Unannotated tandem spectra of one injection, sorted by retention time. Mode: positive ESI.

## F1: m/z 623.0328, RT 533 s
125.9954: 5; 289.9430: 8; 291.9367: 5; 329.9583: 4; 331.9525: 11; 351.9598: 7; 353.9552: 5; 373.9657: 4; 393.9703: 21; 413.9745: 12; 415.9719: 11; 455.9859: 18; 457.9833: 6; 475.9937: 22; 477.9894: 36; 540.0065: 98; 541.0097: 11; 558.0178: 30; 559.0186: 4; 620.7062: 11; 623.0328: 100

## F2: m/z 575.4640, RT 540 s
139.1176: 5; 251.0465: 13; 277.2130: 10; 279.2291: 11; 291.1954: 6; 307.1089: 41; 308.1120: 7; 363.1728: 100; 364.1749: 15; 419.2364: 33; 420.2364: 11; 475.2950: 15; 573.4387: 10; 575.4638: 96

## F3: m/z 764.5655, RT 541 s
184.0754: 1; 334.2745: 1; 351.2100: 1; 584.4961: 1; 764.5651: 100

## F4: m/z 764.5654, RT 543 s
109.1042: 1; 126.0271: 1; 164.0088: 1; 184.0765: 3; 185.0757: 1; 277.2184: 1; 291.2019: 1; 317.2104: 1; 334.2800: 1; 335.2758: 1; 351.2106: 1; 408.3422: 1; 496.3195: 1; 497.3405: 1; 506.3121: 1; 510.3200: 1; 599.4747: 1; 602.5071: 1; 761.5901: 1; 762.4292: 1; 762.5626: 1; 764.5658: 100

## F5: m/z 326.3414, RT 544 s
95.0940: 1; 109.1052: 1; 166.1624: 2; 256.2567: 1; 280.3059: 1; 282.3163: 17; 283.3221: 5; 308.3297: 2; 324.3268: 4; 324.3623: 2; 326.3402: 100

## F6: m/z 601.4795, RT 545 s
109.1037: 5; 169.0514: 4; 177.1020: 6; 179.1052: 4; 207.1448: 5; 211.1295: 5; 215.1433: 4; 217.0490: 6; 287.3029: 5; 292.2060: 5; 294.0896: 5; 294.2616: 5; 300.2064: 5; 304.2384: 5; 305.2453: 4; 307.2519: 5; 317.2058: 31; 318.2132: 51; 319.2201: 11; 320.2080: 4; 321.1251: 5; 321.2379: 59; 322.2434: 11; 325.3342: 5; 340.3885: 6; 355.1496: 4; 391.2025: 5; 447.2655: 22; 503.3239: 10; 513.3876: 5; 597.4453: 7; 598.3598: 5; 598.4516: 100; 599.4510: 82; 599.5919: 6; 601.4775: 92

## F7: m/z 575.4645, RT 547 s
109.1078: 4; 133.1071: 4; 137.0997: 2; 139.1101: 4; 149.1354: 5; 163.1502: 2; 180.1476: 2; 197.0788: 3; 245.2319: 4; 251.2275: 2; 259.2011: 2; 277.2154: 8; 278.2218: 5; 295.2262: 15; 298.3142: 2; 319.2232: 18; 326.3753: 3; 363.1703: 2; 517.4478: 2; 573.4485: 45; 575.4622: 100

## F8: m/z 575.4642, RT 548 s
95.0919: 8; 107.0006: 3; 121.1083: 3; 123.1261: 3; 131.0923: 4; 135.1190: 4; 137.1404: 2; 147.1197: 5; 149.1382: 4; 155.1367: 4; 165.1615: 4; 173.1187: 2; 175.1520: 3; 185.1293: 3; 193.1519: 3; 197.0780: 6; 207.1755: 4; 239.2402: 3; 245.2274: 6; 259.2162: 4; 263.2355: 11; 264.2456: 3; 270.2759: 2; 270.3135: 8; 271.3246: 2; 277.2202: 6; 294.1805: 3; 295.2184: 3; 295.2975: 3; 319.2262: 22; 323.3265: 3; 326.3705: 5; 417.2547: 4; 473.3206: 2; 573.4507: 51; 575.4626: 100

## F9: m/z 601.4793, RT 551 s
95.0926: 2; 135.1201: 2; 145.1053: 1; 205.1235: 3; 210.1241: 1; 237.1128: 1; 253.1941: 2; 264.1571: 2; 286.2449: 3; 308.2075: 1; 308.2982: 2; 315.1890: 2; 318.2083: 3; 319.2211: 19; 320.2253: 9; 321.2396: 9; 322.2427: 2; 323.1353: 1; 357.3162: 1; 368.2614: 1; 400.3594: 2; 411.3638: 6; 412.3603: 4; 413.2234: 1; 422.2964: 2; 442.4032: 1; 488.2904: 1; 489.3843: 2; 520.2249: 2; 572.4727: 3; 584.4778: 1; 598.4514: 2; 598.5188: 2; 599.3455: 1; 599.4727: 9; 601.4769: 100

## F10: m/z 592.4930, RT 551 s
111.0867: 9; 125.1001: 5; 133.1033: 4; 140.1101: 25; 157.0875: 5; 166.1256: 23; 168.1397: 10; 169.1261: 19; 175.1004: 9; 179.1086: 4; 217.1938: 4; 245.1899: 20; 246.1936: 5; 263.2003: 12; 268.2996: 90; 269.3028: 13; 273.1829: 7; 284.2946: 12; 291.1953: 62; 292.1987: 11; 309.2032: 8; 350.3765: 100; 351.3794: 24; 364.3921: 4; 406.4041: 9; 418.4058: 8; 436.4132: 38; 437.4162: 13; 463.3394: 7; 528.4718: 5; 546.4833: 8; 556.4750: 7; 574.4803: 26; 575.4836: 12; 590.6564: 12; 592.4905: 23

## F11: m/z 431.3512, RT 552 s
109.1076: 6; 123.0832: 5; 137.0640: 28; 139.0698: 4; 147.0839: 6; 151.0788: 39; 152.0812: 15; 153.0806: 4; 159.0832: 6; 161.0607: 5; 161.1010: 5; 165.0569: 24; 165.0961: 20; 166.0634: 7; 167.0725: 100; 168.0760: 13; 173.1050: 5; 177.0925: 17; 179.0740: 12; 179.1090: 6; 182.0942: 4; 188.0821: 6; 189.0914: 23; 191.0930: 6; 192.0796: 7; 193.0886: 20; 199.1155: 5; 203.1094: 15; 207.1019: 19; 221.1195: 17; 249.1496: 6; 296.3325: 6; 305.2038: 4; 428.3462: 4; 429.3204: 9; 431.3557: 10

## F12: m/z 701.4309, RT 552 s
402.2901: 1; 513.2793: 1; 697.5752: 1; 699.5397: 1; 701.4296: 100

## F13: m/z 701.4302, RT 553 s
109.1076: 1; 121.1093: 1; 134.0667: 1; 136.0539: 1; 143.0900: 1; 147.1235: 1; 178.0974: 1; 197.1431: 1; 215.1885: 1; 217.1587: 1; 245.0351: 1; 259.1330: 1; 293.2408: 1; 338.3421: 1; 391.3010: 1; 393.3801: 1; 422.3105: 1; 633.4051: 1; 698.5233: 1; 699.4047: 1; 699.5500: 1; 701.4312: 100

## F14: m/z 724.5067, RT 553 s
189.1642: 9; 206.1937: 94; 207.1951: 17; 234.2214: 17; 235.2147: 8; 354.4108: 13; 355.4123: 13; 439.2037: 20; 455.1940: 11; 493.2523: 23; 495.2722: 16; 496.2731: 13; 511.2621: 64; 512.2700: 14; 544.5051: 20; 545.5145: 10; 549.3129: 46; 550.3378: 8; 551.3315: 23; 552.3286: 9; 567.3256: 100; 568.3326: 31; 605.3770: 50; 606.3722: 28; 607.3818: 13; 608.4034: 8; 623.3847: 72; 624.3895: 27; 641.4176: 8; 661.4377: 59; 662.4329: 22; 663.4543: 10; 679.4466: 69; 680.4478: 25; 681.4531: 9; 685.4365: 8

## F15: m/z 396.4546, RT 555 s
142.1263: 5; 144.1042: 1; 144.1589: 1; 144.1802: 3; 145.1043: 1; 170.1595: 1; 200.2367: 2; 210.0901: 1; 218.1886: 1; 223.1469: 1; 227.2548: 1; 228.2701: 1; 254.2798: 1; 256.2678: 1; 256.3038: 1; 268.2628: 1; 270.3221: 1; 272.3033: 1; 282.3153: 1; 284.2884: 1; 284.3271: 4; 296.2913: 1; 310.2973: 1; 310.3446: 4; 312.3261: 1; 312.3777: 1; 324.3220: 2; 328.3543: 2; 329.3541: 2; 352.3547: 3; 352.3993: 1; 353.3647: 2; 380.3866: 4; 380.4147: 3; 394.3994: 10; 396.4547: 100

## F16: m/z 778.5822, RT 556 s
184.0757: 1; 496.3239: 1; 778.5807: 100

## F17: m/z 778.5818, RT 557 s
496.3278: 1; 778.5814: 100

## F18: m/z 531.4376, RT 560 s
119.0911: 6; 135.0795: 4; 135.1187: 5; 143.0900: 6; 162.0677: 4; 181.1838: 6; 211.0605: 6; 235.1285: 6; 240.1079: 6; 249.1744: 5; 252.2697: 5; 254.1523: 5; 276.2682: 4; 284.3292: 9; 312.3611: 5; 363.1778: 11; 386.3432: 6; 461.4466: 4; 471.4009: 4; 485.3734: 5; 490.9818: 6; 529.4560: 9; 529.5427: 5; 531.4388: 100

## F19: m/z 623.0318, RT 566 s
245.9373: 4; 282.2762: 5; 289.9427: 8; 290.9294: 6; 291.9343: 4; 300.2873: 9; 311.9452: 5; 329.9567: 5; 331.9533: 17; 333.9497: 5; 351.9583: 7; 352.9407: 5; 353.9524: 7; 373.9601: 5; 393.9709: 20; 395.9657: 5; 413.9773: 13; 415.9721: 18; 455.9874: 20; 457.9803: 10; 475.9938: 26; 477.9876: 41; 540.0054: 100; 541.0076: 12; 558.0152: 35; 559.0161: 5; 620.6463: 4; 620.7059: 37; 623.0337: 96

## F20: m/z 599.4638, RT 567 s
95.0917: 4; 128.0716: 4; 130.0934: 4; 148.0738: 4; 156.0646: 5; 167.1553: 4; 175.1505: 4; 229.1542: 4; 253.2442: 4; 261.1466: 6; 271.3140: 4; 276.2906: 5; 282.2786: 5; 283.3252: 5; 286.1430: 11; 287.1687: 4; 288.1629: 6; 311.3104: 6; 317.2094: 50; 318.2133: 10; 319.2144: 10; 320.2929: 17; 321.2360: 5; 343.2234: 16; 357.3821: 5; 427.6674: 5; 517.9627: 4; 527.3456: 5; 535.5369: 4; 543.3759: 4; 580.4816: 5; 581.4739: 5; 596.5058: 5; 596.6269: 5; 597.5186: 5; 599.4656: 100

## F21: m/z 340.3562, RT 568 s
97.1085: 1; 98.1028: 1; 109.1088: 1; 111.1224: 1; 154.1647: 1; 182.1914: 1; 266.2832: 1; 280.2991: 1; 308.3295: 1; 322.3453: 10; 323.3454: 2; 338.3423: 2; 340.3553: 100

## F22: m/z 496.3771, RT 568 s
107.0549: 7; 121.0366: 8; 122.0989: 9; 135.0854: 11; 147.0841: 27; 149.0618: 45; 150.0668: 10; 161.0971: 7; 175.1139: 75; 176.1154: 16; 191.1088: 58; 216.1361: 8; 217.1255: 9; 234.1534: 6; 256.1685: 8; 260.2392: 10; 262.2553: 61; 263.2541: 15; 268.2974: 6; 280.2651: 9; 296.3307: 8; 300.3227: 7; 302.2841: 72; 303.2897: 24; 304.2948: 7; 315.2661: 9; 332.2932: 13; 338.3803: 11; 340.3928: 14; 374.3009: 10; 448.3549: 7; 450.4583: 10; 466.3642: 30; 467.3654: 20; 494.5635: 100; 496.3785: 96

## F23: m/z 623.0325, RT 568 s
125.9961: 4; 269.9350: 4; 282.2774: 6; 287.9469: 5; 290.9254: 6; 300.2909: 4; 309.9494: 4; 329.9600: 5; 331.9524: 11; 332.9416: 4; 333.9507: 7; 351.9595: 8; 352.9426: 4; 353.9570: 7; 391.9708: 5; 393.9690: 26; 395.9654: 5; 411.9772: 5; 413.9746: 17; 415.9724: 20; 455.9879: 20; 457.9866: 5; 475.9952: 23; 477.9864: 44; 478.9926: 5; 540.0060: 100; 541.0142: 8; 558.0173: 34; 559.0260: 4; 620.7054: 34; 621.4193: 4; 621.4954: 4; 623.0317: 90

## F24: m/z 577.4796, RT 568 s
107.0929: 3; 132.0851: 3; 156.1411: 4; 174.0961: 4; 184.1641: 3; 187.0690: 3; 187.1082: 3; 191.1417: 4; 203.0738: 4; 239.2312: 6; 267.2687: 4; 268.2769: 4; 268.3009: 6; 270.3159: 10; 276.2638: 4; 282.3124: 7; 284.3226: 8; 292.2245: 4; 294.3052: 3; 295.2286: 6; 295.3000: 7; 296.3244: 7; 299.3228: 5; 312.3652: 5; 321.2365: 25; 322.2438: 4; 324.3521: 6; 326.3320: 3; 326.3803: 6; 338.3808: 6; 356.3885: 6; 438.3180: 5; 562.5842: 5; 574.6128: 5; 575.4589: 12; 577.4771: 100

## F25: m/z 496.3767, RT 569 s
119.0535: 10; 122.1005: 8; 135.0810: 22; 135.1067: 12; 142.0893: 8; 147.0838: 31; 149.0608: 38; 175.1131: 88; 176.1136: 15; 191.1069: 32; 216.1381: 12; 217.1229: 11; 226.8888: 12; 229.1444: 10; 240.2709: 12; 260.2416: 9; 262.2527: 80; 263.2583: 26; 268.2834: 9; 296.3359: 9; 302.2831: 90; 303.2786: 8; 318.7916: 18; 332.2893: 19; 336.8029: 11; 340.3951: 24; 356.3951: 12; 374.3128: 8; 381.7916: 13; 426.3321: 9; 435.3219: 9; 466.3601: 52; 467.3649: 16; 494.5318: 53; 494.5654: 100; 496.3780: 99

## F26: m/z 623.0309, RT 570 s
183.1386: 16; 245.9378: 4; 268.2988: 13; 269.9325: 5; 289.9433: 7; 300.2886: 5; 300.3277: 4; 331.9545: 13; 343.2180: 11; 351.9590: 9; 353.9556: 5; 373.9583: 5; 393.9711: 17; 413.9803: 9; 415.9744: 15; 455.9870: 14; 475.9916: 19; 477.9879: 36; 478.9858: 5; 540.0060: 100; 541.0099: 12; 558.0156: 33; 559.0209: 6; 620.7061: 30; 623.0317: 88

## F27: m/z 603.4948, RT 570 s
96.0957: 3; 109.1034: 3; 121.0373: 4; 124.0905: 2; 132.0947: 3; 137.1349: 3; 157.1198: 2; 165.1662: 3; 177.0686: 2; 181.0860: 2; 195.1384: 2; 223.1655: 3; 232.1385: 3; 279.2328: 7; 284.3413: 2; 296.3325: 4; 312.3252: 2; 314.2838: 4; 315.2893: 3; 321.2356: 31; 322.2389: 9; 323.1961: 21; 323.3261: 3; 324.1992: 7; 325.2111: 31; 326.2103: 8; 326.3671: 2; 327.2245: 3; 343.2118: 3; 452.5116: 2; 600.4512: 2; 600.5039: 2; 601.4791: 4; 601.5618: 3; 601.6214: 4; 603.4948: 100

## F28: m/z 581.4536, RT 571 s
109.1044: 8; 125.1016: 4; 240.2441: 6; 267.2647: 4; 268.3000: 6; 280.2383: 5; 282.2725: 6; 282.3110: 9; 296.3279: 15; 298.3224: 4; 301.2131: 100; 302.2174: 20; 303.2275: 32; 304.2332: 8; 324.3594: 17; 325.3632: 5; 326.3524: 4; 352.3918: 6; 353.3964: 4; 578.5267: 9; 578.6237: 69; 579.5170: 16; 579.6256: 47

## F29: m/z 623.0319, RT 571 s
125.9965: 6; 183.1380: 24; 204.9758: 4; 268.3004: 27; 282.2759: 5; 289.9451: 9; 290.9317: 4; 291.9376: 5; 300.3211: 5; 329.9535: 4; 331.9549: 8; 333.9508: 5; 343.2208: 5; 350.3757: 5; 351.9606: 7; 352.9437: 4; 393.9695: 19; 395.9647: 6; 413.9783: 11; 414.9740: 4; 415.9716: 12; 455.9843: 21; 457.9891: 7; 475.9956: 16; 477.9866: 29; 478.9980: 4; 540.0062: 88; 541.0087: 9; 558.0142: 29; 602.0192: 4; 620.7061: 30; 621.4106: 4; 623.0325: 100

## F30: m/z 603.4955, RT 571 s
95.0910: 13; 109.1052: 8; 121.0322: 6; 123.1065: 5; 127.0764: 6; 137.1059: 7; 137.1392: 11; 141.0931: 6; 159.1267: 7; 187.1489: 5; 209.1499: 11; 233.1343: 5; 249.1419: 6; 267.2635: 17; 279.2346: 24; 280.2381: 6; 282.3182: 6; 284.3318: 5; 289.1723: 6; 298.3048: 7; 309.1715: 6; 319.2216: 8; 321.2396: 13; 323.1962: 73; 323.2502: 5; 323.3347: 22; 324.1989: 12; 325.2104: 100; 326.2170: 28; 339.3239: 6; 600.4587: 12; 600.5076: 11; 601.4771: 11; 601.5305: 6; 601.5595: 5; 603.4978: 78

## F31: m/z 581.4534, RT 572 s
95.0970: 4; 133.1001: 5; 168.1390: 6; 181.1258: 5; 209.1553: 5; 210.1584: 4; 268.3004: 15; 279.2356: 8; 282.2773: 10; 282.3130: 7; 284.3253: 9; 295.3063: 6; 296.2875: 5; 296.3289: 11; 297.3345: 5; 301.1496: 7; 301.2121: 100; 302.2143: 28; 303.2284: 42; 313.2148: 6; 323.3274: 5; 324.3246: 4; 324.3610: 7; 325.3637: 11; 326.3511: 4; 328.3707: 5; 352.3936: 6; 546.5848: 5; 560.5024: 6; 562.6245: 5; 563.6230: 10; 578.5115: 14; 578.6301: 52; 579.4659: 5; 579.5191: 7; 579.6254: 54

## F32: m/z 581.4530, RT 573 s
109.1070: 4; 111.1249: 4; 264.2640: 7; 269.3037: 4; 270.3084: 5; 279.2293: 5; 282.2772: 18; 282.3235: 4; 296.3324: 15; 300.2899: 14; 300.3216: 5; 301.2142: 100; 302.2228: 10; 303.2305: 32; 304.2288: 7; 324.3615: 12; 352.3989: 7; 420.3815: 5; 422.4809: 4; 438.3908: 13; 439.3887: 6; 560.5073: 8; 561.5057: 5; 564.5339: 10; 578.5205: 7; 578.5766: 10; 578.6198: 58; 579.4658: 4; 579.5060: 9; 579.6237: 47

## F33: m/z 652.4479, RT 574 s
383.1381: 11; 384.1479: 4; 439.2034: 45; 440.2060: 12; 495.2642: 100; 496.2676: 35; 497.2741: 5; 551.3264: 64; 552.3314: 21; 553.3361: 5; 607.3910: 23; 608.3906: 10; 649.7445: 5; 650.6797: 5

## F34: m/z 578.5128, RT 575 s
158.1206: 7; 172.1357: 6; 182.1183: 5; 268.2991: 17; 301.2170: 14; 310.2348: 9; 408.3850: 7; 410.3996: 10; 420.3869: 8; 438.3919: 100; 439.3961: 40; 440.4009: 7; 560.4969: 5; 576.6384: 5; 578.5121: 53

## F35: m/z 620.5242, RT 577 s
140.1107: 6; 166.1240: 11; 169.1239: 12; 175.0988: 5; 204.9719: 5; 247.9330: 8; 289.9359: 6; 291.1945: 18; 291.9382: 5; 292.1942: 5; 296.3296: 24; 300.3249: 9; 309.9561: 5; 329.9580: 7; 331.9549: 18; 333.9506: 8; 371.9684: 6; 378.4107: 25; 379.4071: 11; 393.9680: 25; 413.9816: 15; 415.9738: 12; 446.4168: 5; 455.9888: 20; 457.9783: 14; 464.4422: 8; 475.9925: 19; 477.9871: 38; 478.9917: 9; 540.0087: 100; 541.0022: 10; 558.0149: 31; 559.0166: 6; 602.5148: 9; 603.5138: 7; 620.5297: 12

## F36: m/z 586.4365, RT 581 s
306.1259: 6; 362.1855: 19; 363.1923: 5; 418.2487: 42; 419.2524: 12; 474.3116: 100; 475.3158: 32; 476.3163: 5; 530.3737: 31; 531.3772: 11; 586.4363: 9

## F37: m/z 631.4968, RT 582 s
362.1924: 4; 418.2526: 30; 419.2533: 6; 474.3133: 100; 475.3139: 24; 476.3143: 4; 530.3737: 61; 531.3770: 22; 586.4377: 38; 587.4409: 16; 588.4567: 4

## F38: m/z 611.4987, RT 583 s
116.0743: 28; 128.0746: 32; 130.0891: 34; 156.0685: 41; 174.0782: 6; 181.1366: 5; 227.1414: 14; 241.1552: 24; 287.1596: 100; 288.1636: 23; 296.3314: 7; 352.3971: 4; 438.4319: 6; 452.4083: 14; 453.4066: 4; 608.4222: 6; 608.6696: 23; 609.6691: 17; 611.5021: 13

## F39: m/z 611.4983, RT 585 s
116.0744: 13; 128.0752: 10; 130.0885: 21; 156.0668: 30; 174.0714: 7; 185.1443: 5; 227.1413: 12; 228.1469: 5; 241.1550: 16; 282.2768: 7; 282.3187: 5; 287.1582: 52; 288.1573: 7; 296.3299: 17; 297.3351: 8; 298.3079: 5; 334.3172: 5; 338.3914: 6; 339.3839: 5; 352.3970: 13; 353.3934: 5; 356.3802: 9; 376.3775: 5; 452.4054: 14; 453.4098: 6; 457.2495: 6; 569.3826: 10; 590.6570: 5; 592.6714: 5; 608.4075: 9; 608.5640: 5; 608.5934: 5; 608.6686: 100; 609.3291: 7; 609.4146: 17; 609.6762: 67

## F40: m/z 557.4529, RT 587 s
123.0962: 1; 126.0874: 1; 151.1160: 1; 153.1317: 1; 184.1052: 1; 194.1981: 1; 198.2013: 1; 219.1792: 3; 220.1799: 1; 239.1799: 1; 266.2911: 1; 271.3169: 1; 276.2650: 1; 277.2596: 1; 280.2598: 1; 284.2856: 1; 297.3234: 2; 299.2808: 1; 299.3159: 1; 305.1866: 1; 309.2830: 1; 339.3800: 1; 343.2686: 1; 361.0408: 1; 414.3413: 1; 414.3777: 1; 423.3544: 1; 510.4688: 1; 513.4570: 1; 536.5867: 1; 538.4584: 7; 539.4581: 2; 554.6198: 2; 555.3578: 1; 555.6375: 1; 557.4540: 100

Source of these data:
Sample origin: Trachymyrmex septentrionalis fungus garden with Trichoderma
Acquired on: impact
Sample: material: fungus garden; extract: dichloromethane-methanol 2:1; treatment: Trichoderma sp. JKS1884
Dataset: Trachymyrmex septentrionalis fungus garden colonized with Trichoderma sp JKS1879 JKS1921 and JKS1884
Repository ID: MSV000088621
